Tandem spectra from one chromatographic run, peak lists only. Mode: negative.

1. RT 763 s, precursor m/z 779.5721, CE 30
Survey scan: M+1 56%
strong (>30%): 389.271
medium (5-30%): 390.273

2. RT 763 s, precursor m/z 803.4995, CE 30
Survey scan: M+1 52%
strong (>30%): 389.271
medium (5-30%): 390.274

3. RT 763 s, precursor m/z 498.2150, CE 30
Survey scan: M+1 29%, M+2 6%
strong (>30%): 96.960 84.009 67.973
medium (5-30%): 382.928 312.158 98.956 63.065 61.988

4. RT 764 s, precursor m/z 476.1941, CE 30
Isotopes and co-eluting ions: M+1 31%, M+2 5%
strong (>30%): 61.989
medium (5-30%): 433.333 223.019 192.950 163.077 157.930 152.997 78.959 75.038

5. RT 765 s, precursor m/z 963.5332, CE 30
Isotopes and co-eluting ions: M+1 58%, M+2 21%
strong (>30%): 549.291
medium (5-30%): 550.293
weak (<5%): 549.377 549.204

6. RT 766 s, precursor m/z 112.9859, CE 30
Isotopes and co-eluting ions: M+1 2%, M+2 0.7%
strong (>30%): 67.949 67.945
medium (5-30%): 75.988 74.082 64.094

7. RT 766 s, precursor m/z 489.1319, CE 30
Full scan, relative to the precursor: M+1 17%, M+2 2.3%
strong (>30%): 489.132
medium (5-30%): 432.060 343.095 168.835 67.061

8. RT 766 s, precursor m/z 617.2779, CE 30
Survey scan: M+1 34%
strong (>30%): 617.278 549.291
medium (5-30%): 550.295 61.035

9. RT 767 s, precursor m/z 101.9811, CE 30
strong (>30%): 73.944 68.252

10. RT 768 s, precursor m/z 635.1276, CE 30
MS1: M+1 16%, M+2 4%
strong (>30%): 635.132 495.083 475.078 455.071 415.059 375.048 355.041 335.034
medium (5-30%): 550.291 549.298 535.097 435.066 420.254 395.053 311.050 291.049 276.919 223.926 163.078 78.056 61.989

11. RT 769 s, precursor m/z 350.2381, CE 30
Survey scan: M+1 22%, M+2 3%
strong (>30%): 350.238
weak (<5%): 333.245 331.719 80.965 79.958 78.986

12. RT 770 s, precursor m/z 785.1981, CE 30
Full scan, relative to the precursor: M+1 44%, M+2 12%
strong (>30%): 209.046 121.030
medium (5-30%): 785.197 401.088 313.073
weak (<5%): 210.049 122.033

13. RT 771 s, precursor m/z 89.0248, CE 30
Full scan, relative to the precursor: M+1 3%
strong (>30%): 89.025
medium (5-30%): 70.318

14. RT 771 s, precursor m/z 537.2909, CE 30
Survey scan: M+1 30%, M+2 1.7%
strong (>30%): 96.960
medium (5-30%): 299.903 87.045

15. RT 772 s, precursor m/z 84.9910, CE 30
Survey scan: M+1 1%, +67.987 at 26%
strong (>30%): 73.051 68.612 60.768

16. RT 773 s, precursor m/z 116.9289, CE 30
strong (>30%): 104.497 91.435 71.725

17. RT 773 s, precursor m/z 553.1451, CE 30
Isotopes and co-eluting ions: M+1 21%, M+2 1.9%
strong (>30%): 553.147 387.102
medium (5-30%): 525.324 494.359 360.105 329.059 222.977 102.116 96.960

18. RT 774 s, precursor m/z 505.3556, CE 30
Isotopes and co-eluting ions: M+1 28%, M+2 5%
strong (>30%): 505.357 121.030 67.917 61.989
medium (5-30%): 461.366 438.265 285.933 241.219 175.164 96.961 87.950 67.913

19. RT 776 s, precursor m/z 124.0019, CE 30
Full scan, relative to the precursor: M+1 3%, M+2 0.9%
strong (>30%): 97.441 67.921 67.917
medium (5-30%): 108.176 97.435

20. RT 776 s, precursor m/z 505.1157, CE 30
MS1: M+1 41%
strong (>30%): 121.030
medium (5-30%): 505.116
weak (<5%): 417.098 313.073 225.056 197.062 61.988

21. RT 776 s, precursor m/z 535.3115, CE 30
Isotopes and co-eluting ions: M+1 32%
strong (>30%): 535.312
medium (5-30%): 96.960
weak (<5%): 304.122 221.203 140.013 121.004 112.986 100.124 74.873

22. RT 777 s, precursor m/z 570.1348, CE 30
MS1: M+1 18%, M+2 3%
strong (>30%): 61.989
medium (5-30%): 68.493

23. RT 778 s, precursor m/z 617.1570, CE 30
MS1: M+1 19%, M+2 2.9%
strong (>30%): 617.158 451.111 431.105
medium (5-30%): 569.187 471.118 448.133 432.115 393.072 373.066 331.075 313.047 273.035 271.211 217.059 197.079 56.893

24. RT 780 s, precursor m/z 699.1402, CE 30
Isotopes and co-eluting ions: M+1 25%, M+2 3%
strong (>30%): 699.141 419.054 68.062
medium (5-30%): 679.133 599.109 579.106 559.097 539.093 519.086 499.078 479.073 459.067 439.058 399.046 379.041 359.035 335.050 331.039 207.910 88.115 78.959 68.058

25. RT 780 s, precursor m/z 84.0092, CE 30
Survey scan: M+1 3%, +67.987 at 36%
strong (>30%): 77.062 74.403 70.623

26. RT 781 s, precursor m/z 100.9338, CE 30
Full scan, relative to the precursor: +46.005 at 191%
strong (>30%): 96.820 70.628 55.902 54.596

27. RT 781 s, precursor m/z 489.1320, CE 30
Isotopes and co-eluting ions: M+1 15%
strong (>30%): 489.135 183.078
medium (5-30%): 392.956 368.896 280.320 116.071 110.130 64.929 63.999

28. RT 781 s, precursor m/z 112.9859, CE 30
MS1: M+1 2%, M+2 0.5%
strong (>30%): 107.285 97.440 94.692 90.223 81.926 81.683 71.557 58.292 55.338 54.899

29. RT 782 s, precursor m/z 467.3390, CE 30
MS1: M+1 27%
strong (>30%): 98.956 96.960
medium (5-30%): 277.278 250.129 142.185 141.960 114.054 99.991 83.075

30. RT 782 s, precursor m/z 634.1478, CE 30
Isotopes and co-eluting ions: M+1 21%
strong (>30%): 61.989
medium (5-30%): 67.987

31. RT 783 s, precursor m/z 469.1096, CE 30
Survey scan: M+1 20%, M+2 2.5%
strong (>30%): 392.271 366.694 301.323 241.219 96.960 95.127

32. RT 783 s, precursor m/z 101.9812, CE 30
strong (>30%): 50.388

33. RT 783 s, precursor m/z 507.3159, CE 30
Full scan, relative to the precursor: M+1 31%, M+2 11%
strong (>30%): 507.315
medium (5-30%): 152.996 78.959
weak (<5%): 478.898 415.261 279.270 246.300 223.239 171.007 154.977 140.012 96.960 68.962 61.988

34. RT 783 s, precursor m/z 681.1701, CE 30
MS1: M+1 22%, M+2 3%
strong (>30%): 681.167 495.123 475.114
medium (5-30%): 515.123 337.047 297.035 103.077 81.994 78.959 75.983

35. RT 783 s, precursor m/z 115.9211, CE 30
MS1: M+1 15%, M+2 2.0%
strong (>30%): 99.864 87.373 69.189 57.032 55.694

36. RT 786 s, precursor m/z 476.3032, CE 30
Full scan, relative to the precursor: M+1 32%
strong (>30%): 84.009 61.989
medium (5-30%): 171.007 152.996 78.959
weak (<5%): 391.287

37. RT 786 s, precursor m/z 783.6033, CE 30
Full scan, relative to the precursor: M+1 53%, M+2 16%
strong (>30%): 391.286
medium (5-30%): 392.290

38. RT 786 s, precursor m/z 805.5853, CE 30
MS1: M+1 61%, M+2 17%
strong (>30%): 805.585 391.286
medium (5-30%): 392.290
weak (<5%): 345.281

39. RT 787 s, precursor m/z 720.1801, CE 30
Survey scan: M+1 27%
strong (>30%): 84.009
medium (5-30%): 515.126 495.122 475.114
weak (<5%): 543.256 435.097 395.089 61.988

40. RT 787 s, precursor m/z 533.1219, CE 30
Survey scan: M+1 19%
strong (>30%): 489.227 473.542 407.094 223.078 116.929 62.925 52.936

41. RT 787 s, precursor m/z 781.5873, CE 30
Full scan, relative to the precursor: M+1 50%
strong (>30%): 389.271
medium (5-30%): 391.286 390.274
weak (<5%): 392.290

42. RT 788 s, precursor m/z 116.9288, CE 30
strong (>30%): 97.438 68.064 68.060
medium (5-30%): 69.772 69.717

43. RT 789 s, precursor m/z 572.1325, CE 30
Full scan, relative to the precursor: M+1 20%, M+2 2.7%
strong (>30%): 301.025 84.009
medium (5-30%): 335.384 314.274 61.988

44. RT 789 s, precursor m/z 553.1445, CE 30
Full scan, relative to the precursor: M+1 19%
strong (>30%): 553.147
medium (5-30%): 395.384 392.940 390.184 372.205 253.961 239.129 234.862 228.107 78.959

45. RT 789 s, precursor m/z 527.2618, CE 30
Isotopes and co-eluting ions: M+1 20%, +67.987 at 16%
strong (>30%): 459.274 391.286
medium (5-30%): 229.018 165.056 149.061 112.986 96.960 79.958
weak (<5%): 398.300

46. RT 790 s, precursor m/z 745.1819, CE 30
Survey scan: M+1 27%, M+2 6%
strong (>30%): 745.182 559.134 539.127
medium (5-30%): 682.366 677.527 599.147 519.123 459.099 419.092 300.347 125.945 78.959

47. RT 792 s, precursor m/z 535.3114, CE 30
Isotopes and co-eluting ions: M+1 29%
strong (>30%): 535.312
medium (5-30%): 67.922
weak (<5%): 226.912 140.013 96.960

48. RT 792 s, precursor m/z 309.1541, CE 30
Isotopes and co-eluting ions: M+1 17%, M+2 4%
strong (>30%): 180.043 148.053
medium (5-30%): 309.154 179.018
weak (<5%): 181.047 149.056

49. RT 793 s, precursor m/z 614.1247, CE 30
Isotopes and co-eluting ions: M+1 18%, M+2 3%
strong (>30%): 61.989
weak (<5%): 406.367 299.190

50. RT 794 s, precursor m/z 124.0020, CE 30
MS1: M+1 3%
strong (>30%): 99.256 97.438 79.824 70.464

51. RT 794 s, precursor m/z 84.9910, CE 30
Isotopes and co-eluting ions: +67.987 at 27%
strong (>30%): 68.001 67.997
medium (5-30%): 69.178 53.127

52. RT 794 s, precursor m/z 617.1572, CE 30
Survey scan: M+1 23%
strong (>30%): 617.156 503.250 346.152 226.119 187.966 63.058
medium (5-30%): 60.020

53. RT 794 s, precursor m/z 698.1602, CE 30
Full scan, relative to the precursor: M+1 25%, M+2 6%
strong (>30%): 61.989
weak (<5%): 255.234

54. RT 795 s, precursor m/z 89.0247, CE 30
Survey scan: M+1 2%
strong (>30%): 89.025
weak (<5%): 51.830

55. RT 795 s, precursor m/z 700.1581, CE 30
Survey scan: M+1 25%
strong (>30%): 84.009
medium (5-30%): 515.110 397.136 255.233
weak (<5%): 495.103 71.014

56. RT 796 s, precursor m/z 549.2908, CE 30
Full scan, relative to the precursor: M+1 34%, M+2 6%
strong (>30%): 549.291
medium (5-30%): 61.035
weak (<5%): 519.244 96.960 61.989 61.032

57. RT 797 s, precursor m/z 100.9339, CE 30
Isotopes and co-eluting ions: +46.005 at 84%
strong (>30%): 82.830 70.498

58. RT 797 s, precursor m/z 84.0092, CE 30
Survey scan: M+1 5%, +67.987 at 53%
strong (>30%): 82.223 63.478

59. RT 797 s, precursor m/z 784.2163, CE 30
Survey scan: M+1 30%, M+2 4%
strong (>30%): 84.009
medium (5-30%): 579.137 479.109
weak (<5%): 771.819 559.133 499.115 327.814 315.360 310.846 245.833 147.167 140.013 129.034 86.975 71.989 61.989

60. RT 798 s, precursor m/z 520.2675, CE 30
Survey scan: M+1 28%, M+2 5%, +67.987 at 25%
strong (>30%): 452.279 255.234
medium (5-30%): 520.273 256.238 196.038 140.012 78.959
weak (<5%): 453.282

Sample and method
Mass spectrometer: Thermo Scientific Q Exactive Plus
